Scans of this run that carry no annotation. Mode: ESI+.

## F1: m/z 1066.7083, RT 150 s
1066.708	100
1047.732	13
524.370	10
546.356	4
805.043	3
982.578	1
805.525	1
543.349	1
506.359	1
104.106	1
547.338	1
562.327	1
1063.267	1

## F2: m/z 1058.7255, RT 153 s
1058.719	100
1047.732	14
524.370	9
546.355	6
525.370	2
776.318	2
562.337	2
562.313	1
506.362	1
487.272	1
538.395	1
618.465	1
966.591	1
1048.706	1
526.368	1
797.037	1
104.106	1

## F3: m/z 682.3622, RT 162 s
682.361	100
637.303	24
581.241	12
525.177	3
393.086	1
337.023	1

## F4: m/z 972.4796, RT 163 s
637.303	100
654.331	31
581.242	18
972.480	17
638.310	6
525.180	3

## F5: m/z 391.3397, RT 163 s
195.123	100
149.021	74
133.089	25
89.061	18
151.096	14
207.107	11
331.214	9
57.073	8
374.211	6
359.188	6
338.184	6
331.194	6
279.154	6
251.044	5
59.065	5
71.088	4
133.079	4
338.203	3

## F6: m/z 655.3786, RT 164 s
638.305	100
582.243	38
581.241	17
526.182	14
637.304	10
525.179	8
393.085	4
337.024	4
394.090	4
470.120	3
639.317	3
338.027	2
636.256	2

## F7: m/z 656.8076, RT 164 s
639.309	100
583.248	40
637.301	25
582.243	13
640.310	13
581.239	11
527.183	10
656.808	6
526.183	6
638.304	6
584.252	4
654.325	3
525.180	3
337.025	2

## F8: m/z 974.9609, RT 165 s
637.304	100
659.286	70
974.959	62
638.309	20
654.330	16
639.310	16
581.241	15
640.312	9
655.336	5
582.242	4
656.330	3
583.247	3
966.442	3
641.315	3
660.286	3
525.185	2

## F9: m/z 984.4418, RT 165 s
637.304	100
984.447	41
654.333	38
638.311	38
676.262	33
675.258	25
677.261	23
639.314	20
582.246	9
678.263	6
581.239	6
655.335	5
640.326	4
583.256	4
525.188	3
655.308	3
659.261	3
678.236	2

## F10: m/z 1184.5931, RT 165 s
531.273	100
1184.596	37
637.302	11
548.298	8
397.198	5
654.330	4
411.181	3
119.086	2

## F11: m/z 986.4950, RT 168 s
637.303	100
682.361	88
986.493	31
654.328	24
581.239	15
792.192	9
638.310	7
659.281	5
639.312	5
675.258	4
660.290	3
684.363	3
525.186	3
683.362	2
656.337	2
655.340	2

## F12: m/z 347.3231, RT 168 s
151.097	100
347.327	31
329.243	25
139.007	22
89.062	21
312.182	20
133.087	19
287.211	14
287.228	14
93.073	11
330.209	10
59.061	9
98.987	8
215.055	4
95.085	3

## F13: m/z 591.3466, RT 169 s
59.063	100
60.066	15
177.126	13
135.081	12
471.181	10
574.455	8
184.074	8
556.448	8
339.247	6
533.356	5
337.237	5
589.429	4
574.479	4
119.086	4
280.235	4
532.285	4
279.230	3

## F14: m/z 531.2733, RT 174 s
531.273	100
119.086	60
397.200	11
133.065	11
263.128	10
411.180	7
307.120	4
235.148	2
243.102	2
135.080	1
237.162	1
261.111	1

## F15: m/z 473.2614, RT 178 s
473.265	100
59.063	22
195.036	13
279.093	10
306.193	4
413.223	2
438.271	2
438.385	2
305.192	2
237.084	2
116.969	1
456.342	1
413.240	1
456.274	1
293.003	1
420.394	1
413.061	1
413.201	1

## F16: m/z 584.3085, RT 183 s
584.311	100
539.255	90
159.080	19
483.194	12
567.458	11
231.078	6
373.098	5
371.225	5
175.014	5
195.034	5
549.454	5
372.057	4
253.122	3
196.041	3
107.050	3
372.106	2
390.066	2
567.353	2

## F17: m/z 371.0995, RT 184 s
355.071	100
266.999	60
195.037	41
59.063	25
116.968	17
268.261	17
310.984	15
329.008	14
281.052	12
293.014	12
285.010	9
326.294	7
354.342	6
206.888	6
129.056	6
73.049	6
250.966	5
250.987	5

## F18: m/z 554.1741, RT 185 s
371.101	100
355.069	75
223.063	26
281.051	23
554.173	18
266.999	17
537.148	9
207.032	8
297.082	6
519.137	4
341.018	4
285.010	3
225.042	3
299.062	3
445.119	3
73.049	2

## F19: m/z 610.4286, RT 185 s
610.428	100
417.372	78
151.075	30
557.381	21
482.374	9
593.405	5
441.374	4
593.473	3
175.076	3
575.462	3
141.018	2

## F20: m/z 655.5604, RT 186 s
638.307	100
582.247	33
655.560	15
526.178	7
581.244	7
620.301	4

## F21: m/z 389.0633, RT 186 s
195.036	100
116.968	29
371.055	18
389.068	6
134.979	5
152.989	3

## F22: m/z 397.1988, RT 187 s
397.203	100
119.086	55
380.214	31
263.129	30
150.024	19
149.025	16
262.149	13
250.081	9
145.104	9
276.929	7
380.310	6
337.100	5
277.026	5
256.969	5
59.062	4
234.936	4
173.099	3
101.064	2

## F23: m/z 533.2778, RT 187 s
533.276	100
119.086	28
120.088	12
399.206	6
121.092	6
398.205	6
265.133	5
133.064	4
263.124	3
264.136	3
412.184	3
134.068	2
309.136	2
145.101	1
218.128	1
308.136	1
117.070	1
531.568	1

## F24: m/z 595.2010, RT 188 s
560.480	100
595.199	55
578.478	46
401.202	18
59.062	15
279.224	13
406.373	12
559.476	10
578.502	10
542.467	9
559.454	9
524.453	8
577.475	7
195.037	7
542.451	5
475.249	5
297.252	4
278.227	4

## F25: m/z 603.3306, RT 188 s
603.326	100
435.168	12
545.271	5
59.064	4
543.367	4
229.004	3

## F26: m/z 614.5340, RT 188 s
281.246	100
317.268	71
579.496	70
597.504	51
299.258	45
561.484	35
614.529	33
263.238	32
245.223	10
554.251	8
543.472	5
193.156	4
179.142	4
133.099	4
207.173	3
415.252	3
165.127	3
97.102	3

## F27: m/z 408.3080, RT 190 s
250.178	100
408.310	98
221.175	85
406.297	34
266.176	32
391.281	31
391.341	31
149.025	25
195.124	20
81.020	18
362.299	18
167.031	12
206.152	10
192.136	9
136.072	8
220.164	7
195.033	6
222.181	6

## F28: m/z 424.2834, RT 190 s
424.280	100
239.148	48
407.339	38
323.226	21
237.150	17
389.343	17
341.234	15
230.243	13
133.085	13
149.025	12
195.036	10
364.197	9
101.062	5
195.122	5
89.060	5
325.286	5
177.113	4
422.271	4

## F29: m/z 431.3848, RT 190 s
431.380	100
195.037	49
237.082	47
209.175	12
228.199	11
244.187	10
116.968	9
312.294	6
226.185	5
165.093	5
173.129	5
163.148	4
312.311	4
95.084	4
191.139	4
311.293	3
134.981	3
131.088	3

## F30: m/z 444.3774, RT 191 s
444.379	100
59.063	41
324.227	10
427.304	8
399.250	5
384.251	5
311.295	4
323.224	3
381.375	3
347.319	2
363.362	2
195.035	2
409.354	2
250.175	1
325.311	1
427.252	1
393.281	1
315.184	1

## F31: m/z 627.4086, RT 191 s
219.174	100
627.416	64
610.390	15
432.396	7
433.386	7
433.358	5
434.379	4
195.035	3
434.398	3
165.094	3
567.361	3
203.142	2
567.259	2

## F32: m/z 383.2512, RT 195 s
383.255	100
323.225	94
341.236	24

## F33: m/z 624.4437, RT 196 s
431.387	100
624.443	52
165.091	36
607.417	15
429.375	2
141.018	2

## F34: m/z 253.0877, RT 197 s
195.036	100
116.968	49
59.063	41
253.088	8
134.979	7

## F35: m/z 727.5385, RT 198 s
667.515	100
443.268	24
607.498	24
383.255	23
323.226	22
309.211	12
686.493	9
341.237	6
327.220	4
401.257	3
625.511	2
685.526	2
668.505	2

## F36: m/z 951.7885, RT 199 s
667.515	100
951.789	15
607.499	12
891.772	8
323.226	5
309.208	4
685.522	2
625.512	2

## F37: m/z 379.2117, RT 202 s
326.231	100
362.253	92
344.244	33
217.018	33
308.222	27
149.022	26
251.203	22
233.191	17
214.952	14
338.198	10
195.038	9
280.230	9
258.955	7
76.039	6
232.967	5
319.157	5
215.177	5
361.351	4

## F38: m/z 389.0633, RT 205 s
195.036	100
116.968	28
371.054	20
389.065	10
134.979	4
152.989	3
329.244	2

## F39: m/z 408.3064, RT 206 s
250.176	100
149.023	65
221.174	56
408.306	51
362.308	31
249.171	22
391.280	21
81.019	20
266.177	20
391.344	18
301.096	13
178.119	13
150.089	11
192.135	11
206.146	10
222.178	10
220.165	10
57.072	8

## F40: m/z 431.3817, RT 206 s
237.084	100
431.381	85
195.037	65
228.190	22
244.188	16
116.967	14
81.072	9
163.146	5
116.978	4
115.078	4
244.255	4
227.181	4
193.159	4

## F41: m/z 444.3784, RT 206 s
444.378	100
59.063	67
324.223	28
409.366	15
427.319	14
342.242	9
399.239	8
384.255	8
343.188	6
341.239	6
250.176	6
315.179	5
199.072	5
195.032	5
116.967	3
384.237	3
324.258	2
310.209	2

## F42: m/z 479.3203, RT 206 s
479.316	100
323.232	17
59.064	14
195.040	13
196.041	9
314.994	8
419.106	7
195.030	3
140.070	1

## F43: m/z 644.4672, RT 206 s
644.469	100
177.091	26
459.266	12
177.106	4
220.185	4
133.063	4
517.475	4
627.368	3

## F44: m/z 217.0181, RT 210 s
217.018	100
173.081	32
155.071	22
115.967	12
111.047	11
175.984	10
98.976	8
83.052	7
157.975	6
199.089	6
55.059	5
101.064	4
127.075	2
116.987	2
57.938	2
100.944	2
97.991	2
89.059	2

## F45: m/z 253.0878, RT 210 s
195.036	100
116.968	70
59.063	41
236.175	5
134.976	4
88.940	4
152.990	3
134.988	3
88.937	2

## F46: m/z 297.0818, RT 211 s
281.050	100
280.187	57
149.020	32
207.029	20
248.996	17
206.093	15
199.148	15
195.039	15
59.062	12
98.977	11
58.078	8

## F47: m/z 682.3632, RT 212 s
682.364	100
637.335	36
531.278	10
665.327	8
665.359	5
581.269	4
353.184	3
628.022	3
119.085	3
59.065	2
635.266	2
397.186	2
411.181	1
165.029	1
337.025	1
680.215	1
133.067	1
195.039	1

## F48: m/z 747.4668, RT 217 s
618.314	100
506.192	68
562.253	63
747.468	58
674.379	44
177.091	19
730.437	18
553.253	15
178.094	12
400.153	12
600.314	11
276.095	10
294.103	10
674.352	9
133.066	9
730.304	9
438.202	7
730.472	7

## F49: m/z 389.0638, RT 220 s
195.036	100
116.968	29
371.053	18
389.069	7
134.979	3

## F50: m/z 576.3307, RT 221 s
531.271	100
576.330	69
119.086	25
559.467	21
397.202	19
133.066	8
279.232	6
263.129	6
307.118	5
496.414	4
541.449	4
559.284	4
279.123	4
559.399	3
411.182	3
479.395	3
541.469	3
382.239	2

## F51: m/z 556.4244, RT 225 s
556.423	100
177.090	42
371.219	18
539.399	5
496.240	5
373.101	4
133.065	4
195.039	3
554.641	2
87.047	2
521.458	2
357.067	2
538.438	2
101.060	2
539.242	1
539.344	1
521.426	1
133.090	1

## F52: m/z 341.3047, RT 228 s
341.306	100
229.053	45
324.204	40
296.292	34
117.017	31
323.209	22
99.011	21
152.065	18
165.159	13
165.067	13
151.050	12
324.296	9
323.232	9
59.064	8
57.075	7
131.083	6
255.910	4

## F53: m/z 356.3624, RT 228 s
59.063	100
356.360	57
253.140	28
227.129	24
339.324	19
339.351	18
339.269	10
311.267	10
249.178	4

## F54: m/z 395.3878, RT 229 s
395.383	100
274.942	28
378.341	27
378.298	12
378.266	9
261.254	8
151.159	6
123.123	5
69.073	5
342.223	4
137.138	4
95.085	3
335.013	3
71.083	3
249.188	2
201.051	2

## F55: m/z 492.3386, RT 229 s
475.301	100
363.173	71
195.036	58
251.048	35
419.231	33
307.113	28
419.247	25
475.204	16
457.325	15
116.968	5

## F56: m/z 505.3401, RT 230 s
505.334	100
59.063	14
195.035	12
447.387	6

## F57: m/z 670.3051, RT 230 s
653.280	100
597.215	29
541.156	12
653.339	11
653.372	9
353.001	4
485.095	3
541.195	3

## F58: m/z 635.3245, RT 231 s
635.325	100
579.257	30
523.201	21
467.140	13
555.470	7
219.169	7
279.113	4
361.089	3
594.138	3
241.188	2
523.174	2
223.059	2
163.109	1
215.147	1
633.274	1
577.364	1

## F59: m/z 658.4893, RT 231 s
658.487	100
177.090	23
598.421	6
459.259	4
133.066	4
195.040	1
641.475	1
585.246	1
265.151	1
87.051	1
641.391	1
641.451	1
133.087	1
459.303	1

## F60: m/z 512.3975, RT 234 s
512.397	100
421.366	46
177.091	45
495.366	40
467.375	25
379.355	21
477.358	20
327.190	17
449.364	17
363.325	8
431.352	7
433.372	6
335.333	6
407.351	5
389.339	5
133.064	5
323.329	5
317.322	5

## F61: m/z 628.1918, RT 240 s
371.101	100
355.070	92
628.193	54
445.120	28
223.064	24
281.051	18
341.018	16
266.999	16
429.089	14
297.082	9
593.158	8
207.032	5
611.165	5
285.009	3
241.074	3
73.049	2
389.112	2
299.062	2

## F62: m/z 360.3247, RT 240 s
360.330	100
163.075	41
105.034	13
343.105	8
122.099	6
343.163	6
105.085	4
57.072	4
105.068	4
145.048	3
127.036	2
214.948	2
77.040	1

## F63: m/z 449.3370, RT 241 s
449.336	100
59.064	94
195.034	5
59.090	3
123.118	3

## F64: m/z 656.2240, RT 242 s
656.224	100
639.311	19
583.254	14
371.093	2
582.253	2
541.857	2
195.032	2
615.385	1
615.406	1
527.192	1
363.172	1
223.061	1

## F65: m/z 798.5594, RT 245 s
780.549	100
798.559	71
184.073	25
391.282	14
149.023	3

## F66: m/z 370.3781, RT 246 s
370.382	100
59.063	61
325.327	50
353.337	37
312.333	18
135.119	7
352.317	5
101.061	3
292.912	2
86.069	1

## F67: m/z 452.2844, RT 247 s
417.369	100
435.380	87
452.287	71
239.150	36
435.325	22
174.151	11
133.082	10
59.064	9
392.257	8
435.350	8
399.293	6
149.023	6
135.114	6
417.237	3
417.315	3
145.117	3
391.276	3
89.060	3

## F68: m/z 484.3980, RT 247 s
484.398	100
467.316	49
101.062	24
217.142	20
185.151	10
467.344	10
449.392	10
467.410	7
117.089	6
467.382	6
261.166	4
449.433	4
403.392	3
175.139	3
71.086	2
275.176	2
233.174	2
203.129	2

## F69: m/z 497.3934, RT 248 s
497.391	100
59.063	40
480.398	25
184.074	21
415.282	12
283.174	11
284.187	8
133.089	7
89.060	6
95.084	4
86.098	3
124.994	3
461.283	2
153.055	1

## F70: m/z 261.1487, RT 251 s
98.975	100
159.030	59
140.002	47
201.042	39
99.977	35
159.972	33
160.006	29
141.004	17
159.996	14
200.999	13
161.124	12
158.991	12
159.005	12
226.175	9
158.013	4
158.077	4

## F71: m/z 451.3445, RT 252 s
59.063	100
451.350	91
60.065	16
212.232	5
60.061	5
60.069	3

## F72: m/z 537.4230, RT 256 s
537.426	100
59.063	19
195.036	10
477.329	3
116.968	2
417.158	1
281.050	1
416.042	1
282.051	1
479.358	1
457.344	1
337.212	1
520.141	1
337.200	1

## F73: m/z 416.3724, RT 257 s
416.371	100
399.250	44
399.331	30
299.158	13
381.326	9
319.288	9
381.312	8
199.074	6
399.356	6
381.289	4
381.263	3
293.179	3
287.200	3
371.321	3
356.184	3
119.088	2
184.074	2
59.062	2

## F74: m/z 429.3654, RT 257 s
429.368	100
59.063	90
384.328	21
165.087	13
371.052	11
309.208	8
195.034	6
95.087	6
412.287	4
383.333	4
394.380	3
371.206	3
328.985	3
85.102	2
199.143	2
388.264	2
371.230	2
59.083	2

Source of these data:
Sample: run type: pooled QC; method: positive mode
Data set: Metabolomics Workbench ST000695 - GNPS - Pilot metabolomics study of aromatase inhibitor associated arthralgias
